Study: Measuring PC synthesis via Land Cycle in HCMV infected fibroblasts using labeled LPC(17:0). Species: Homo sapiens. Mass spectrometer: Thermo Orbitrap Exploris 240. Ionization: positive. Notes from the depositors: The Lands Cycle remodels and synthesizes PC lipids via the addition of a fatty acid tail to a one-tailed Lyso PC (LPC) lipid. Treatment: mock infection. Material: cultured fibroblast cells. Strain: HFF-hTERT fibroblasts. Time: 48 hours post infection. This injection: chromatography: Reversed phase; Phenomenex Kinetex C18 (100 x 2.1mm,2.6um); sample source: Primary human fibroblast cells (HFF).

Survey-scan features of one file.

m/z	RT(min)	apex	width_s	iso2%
714.5428	7.25	7.0e5	17	-
1525.1055	7.25	6.2e5	9	-
967.6329	7.25	6.2e5	4	-
854.5669	7.25	5.2e5	6	-
1555.0641	7.25	4.9e5	5	-
1602.0787	7.25	2.6e5	4	-
625.5186	7.26	4.3e5	4	-
962.6779	7.26	4.2e5	6	-
867.6586	7.26	4.1e5	5	-
1533.0756	7.27	6.4e5	5	-
1558.0947	7.27	5.1e5	9	-
687.2024	7.27	2.6e5	6	-
1508.0695	7.27	2.5e5	4	-
281.0510	7.28	7.4e5	4	-
1206.7966	7.28	2.9e5	6	-
834.5252	7.29	7.5e5	9	-
696.4942	7.29	6.6e5	7	-
1554.0629	7.29	4.3e5	9	-
804.6116	7.30	6.4e5	7	-
728.6043	7.30	6.0e5	3	-
540.5350	7.30	4.6e5	7	-
606.5535	7.30	3.5e5	14	-
737.5309	7.31	5.4e5	3	-
493.4077	7.31	4.3e5	15	-
235.1691	7.31	1.7e5	4	-
484.4151	7.32	8.2e5	3	-
1251.8305	7.32	7.7e5	4	65
418.2589	7.32	6.0e5	10	-
694.5651	7.32	5.1e5	8	-
531.4448	7.32	4.7e5	8	-
615.5392	7.32	4.3e5	13	-
520.3636	7.32	3.4e5	8	-
478.3889	7.32	2.8e5	4	-
398.3626	7.32	2.3e5	6	-
736.5282	7.33	6.8e5	4	-
752.5808	7.33	4.7e5	4	-
891.6808	7.33	4.6e5	10	-
788.5959	7.33	4.4e5	9	-
805.6156	7.33	3.8e5	4	-
752.5192	7.34	6.8e5	6	-
